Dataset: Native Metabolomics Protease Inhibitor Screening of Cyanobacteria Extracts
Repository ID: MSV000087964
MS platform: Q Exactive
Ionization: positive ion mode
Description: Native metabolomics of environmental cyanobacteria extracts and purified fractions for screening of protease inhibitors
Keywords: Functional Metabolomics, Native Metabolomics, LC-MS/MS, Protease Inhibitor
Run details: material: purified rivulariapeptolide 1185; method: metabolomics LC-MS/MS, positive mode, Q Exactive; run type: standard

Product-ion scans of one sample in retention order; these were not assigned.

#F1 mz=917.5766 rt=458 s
mass = 78.971 91.952 101.948 101.955 315.876 315.910 463.048 545.260 547.235 551.266 552.277 561.250 579.259 589.244 607.256 613.591 621.271 638.275 639.281 639.376 899.571 917.579
Abundance = 0.02 0.02 0.03 0.05 0.04 0.03 0.02 0.02 0.03 0.55 0.12 0.03 0.06 0.08 0.03 0.02 0.53 0.08 0.30 0.03 0.09 1.00

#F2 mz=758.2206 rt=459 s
mass = 91.058 91.951 149.045 167.055 221.085 223.065 225.044 239.095 281.053 285.011 297.085 299.062 341.019 344.978 355.070 359.029 371.102 415.037 429.090 445.123 503.105 758.222
Abundance = 0.14 0.06 0.13 0.24 0.07 0.09 0.11 0.24 0.10 0.04 0.08 1.00 0.04 0.10 0.23 0.43 0.03 0.17 0.26 0.06 0.16 0.77

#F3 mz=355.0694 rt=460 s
mass = 76.902 91.058 91.948 91.954 114.073 250.141 268.979 285.009 355.070
Abundance = 0.03 0.23 0.08 0.07 0.06 0.04 0.10 0.34 1.00

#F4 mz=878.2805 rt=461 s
mass = 78.970 178.088 237.079 315.874 315.937 355.070 371.102 445.118 654.195 832.779 878.283
Abundance = 0.04 0.04 0.11 0.06 0.04 0.11 0.08 0.05 0.04 0.04 1.00

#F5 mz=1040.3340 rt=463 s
mass = 84.971 91.953 107.067 140.974 299.060 355.072 429.089 493.299 697.379 1040.338
Abundance = 0.06 0.16 0.06 0.07 0.07 0.13 0.10 0.09 0.08 1.00

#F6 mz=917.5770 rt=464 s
mass = 91.949 101.948 101.955 479.243 500.222 530.229 533.251 545.257 547.237 551.266 552.271 561.250 579.262 589.249 606.243 607.260 621.271 638.274 639.281 830.574 899.568 917.578
Abundance = 0.03 0.03 0.04 0.02 0.03 0.03 0.03 0.03 0.03 0.44 0.14 0.06 0.09 0.11 0.02 0.03 0.74 0.09 0.42 0.03 0.13 1.00

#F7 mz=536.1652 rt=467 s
mass = 91.058 149.045 167.055 221.084 223.063 225.043 239.095 281.051 283.030 299.061 344.976 359.028 415.036 503.107 519.139 536.165
Abundance = 0.05 0.15 0.17 0.04 0.05 0.02 0.07 0.15 0.03 1.00 0.11 0.10 0.17 0.15 0.16 0.40

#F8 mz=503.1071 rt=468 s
mass = 91.058 149.045 167.055 221.084 239.095 281.051 283.030 299.062 344.976 359.029 415.037 503.108
Abundance = 0.10 0.22 0.29 0.04 0.14 0.10 0.03 1.00 0.18 0.14 0.23 0.48

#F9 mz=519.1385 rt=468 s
mass = 91.058 149.045 167.055 221.085 223.064 225.043 239.095 281.051 283.031 299.062 344.976 359.029 415.037 503.107 519.139
Abundance = 0.07 0.14 0.19 0.03 0.04 0.03 0.08 0.14 0.04 1.00 0.12 0.09 0.15 0.17 0.07

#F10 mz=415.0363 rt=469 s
mass = 91.058 210.057 248.922 344.023 344.976 399.006 415.036
Abundance = 0.27 0.03 0.03 0.03 0.55 0.03 1.00

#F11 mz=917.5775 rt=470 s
mass = 101.948 101.955 296.181 315.863 315.894 530.235 551.266 552.273 561.252 579.262 589.245 607.252 621.269 623.247 638.277 639.281 710.430 811.960 830.570 872.144 899.569 917.579
Abundance = 0.05 0.05 0.03 0.04 0.04 0.03 0.55 0.16 0.05 0.09 0.06 0.04 0.48 0.03 0.10 0.36 0.03 0.03 0.03 0.03 0.10 1.00

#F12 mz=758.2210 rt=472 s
mass = 78.962 91.058 149.045 167.055 221.084 223.064 225.043 239.095 281.050 285.010 297.081 299.062 315.840 315.874 341.017 344.975 355.071 359.028 415.036 429.091 503.106 758.221
Abundance = 0.02 0.16 0.12 0.24 0.11 0.05 0.11 0.22 0.11 0.06 0.03 1.00 0.04 0.04 0.03 0.10 0.15 0.40 0.17 0.19 0.13 0.64

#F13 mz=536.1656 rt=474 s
mass = 91.058 149.045 167.055 221.084 223.064 225.042 239.095 281.051 283.031 299.062 344.976 359.028 415.036 503.107 519.139 536.165
Abundance = 0.04 0.13 0.16 0.03 0.04 0.02 0.07 0.15 0.03 1.00 0.13 0.10 0.17 0.17 0.16 0.47

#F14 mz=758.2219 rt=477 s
mass = 91.058 91.948 91.953 149.045 167.055 221.084 223.064 225.043 227.024 239.095 281.050 285.009 295.104 299.062 341.020 344.977 355.070 359.028 415.037 429.088 503.108 758.222
Abundance = 0.15 0.02 0.02 0.13 0.21 0.09 0.02 0.15 0.02 0.20 0.12 0.07 0.03 1.00 0.03 0.13 0.18 0.45 0.16 0.21 0.20 0.81

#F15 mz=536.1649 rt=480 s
mass = 91.058 149.045 167.055 221.083 223.064 239.095 281.051 283.030 299.062 344.976 359.028 415.037 503.108 519.140 536.166
Abundance = 0.06 0.11 0.18 0.03 0.04 0.08 0.13 0.03 1.00 0.10 0.10 0.18 0.16 0.16 0.47

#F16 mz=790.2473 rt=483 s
mass = 91.058 149.045 167.055 223.064 225.043 237.079 239.094 268.978 281.051 285.009 297.083 299.062 355.070 359.028 371.101 415.036 429.089 445.120 503.108 519.139 741.197 790.248
Abundance = 0.25 0.11 0.16 0.12 0.09 0.69 0.08 0.08 0.10 0.34 0.09 0.79 1.00 0.60 0.66 0.09 0.41 0.33 0.34 0.09 0.14 0.15

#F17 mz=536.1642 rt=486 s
mass = 91.058 149.045 167.055 221.085 223.064 225.043 239.095 281.051 283.030 299.062 344.977 359.029 415.037 503.107 519.140 536.165
Abundance = 0.05 0.11 0.15 0.02 0.03 0.03 0.06 0.12 0.03 1.00 0.11 0.08 0.17 0.15 0.15 0.41

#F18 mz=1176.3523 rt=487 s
mass = 91.058 91.948 91.953 225.043 239.093 285.012 299.062 355.068 356.068 357.068 359.030 371.101 373.098 408.928 429.088 431.085 717.129 1052.564 1176.356
Abundance = 0.06 0.07 0.11 0.08 0.10 0.08 0.18 0.34 0.15 0.08 0.12 0.13 0.08 0.07 0.14 0.08 0.07 0.07 1.00

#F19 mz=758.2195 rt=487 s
mass = 78.951 91.058 149.044 167.055 221.085 225.044 227.022 239.095 281.051 285.010 299.027 299.062 315.798 315.834 342.996 344.975 355.071 359.028 415.038 429.088 503.109 758.222
Abundance = 0.05 0.15 0.16 0.21 0.08 0.15 0.04 0.26 0.11 0.08 0.06 1.00 0.10 0.06 0.04 0.12 0.19 0.44 0.15 0.22 0.19 0.72

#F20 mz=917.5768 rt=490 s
mass = 91.948 91.953 101.948 101.954 166.205 260.266 262.974 362.082 533.259 551.266 552.271 589.243 621.270 623.247 639.282 839.710 899.576 917.578
Abundance = 0.04 0.09 0.04 0.05 0.04 0.04 0.03 0.04 0.05 0.67 0.17 0.04 0.25 0.05 0.36 0.04 0.07 1.00

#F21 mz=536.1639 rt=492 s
mass = 91.058 149.045 167.055 221.085 223.064 239.095 281.052 283.031 299.062 344.977 359.030 415.037 503.107 519.139 536.166
Abundance = 0.04 0.12 0.16 0.02 0.04 0.07 0.11 0.02 1.00 0.10 0.08 0.17 0.17 0.15 0.47

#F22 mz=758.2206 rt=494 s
mass = 78.950 91.058 91.951 149.045 167.056 202.023 221.085 225.043 239.095 281.051 299.062 315.764 315.794 315.824 315.855 344.974 355.070 359.028 415.035 429.087 503.104 758.221
Abundance = 0.05 0.13 0.07 0.11 0.22 0.04 0.09 0.12 0.23 0.12 1.00 0.06 0.08 0.08 0.04 0.10 0.24 0.38 0.16 0.19 0.16 0.74

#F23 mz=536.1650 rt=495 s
mass = 91.058 149.045 167.056 221.084 223.064 225.044 239.095 281.050 283.030 299.062 344.977 359.027 415.037 503.108 519.139 536.165
Abundance = 0.04 0.13 0.16 0.03 0.05 0.02 0.08 0.13 0.02 1.00 0.11 0.07 0.18 0.16 0.17 0.48

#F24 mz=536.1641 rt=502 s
mass = 91.058 91.949 149.045 167.056 221.085 223.064 225.044 239.095 281.051 283.032 299.062 344.977 359.029 415.037 503.109 519.138 536.166
Abundance = 0.05 0.02 0.14 0.20 0.03 0.05 0.02 0.06 0.15 0.04 1.00 0.11 0.09 0.19 0.21 0.17 0.52
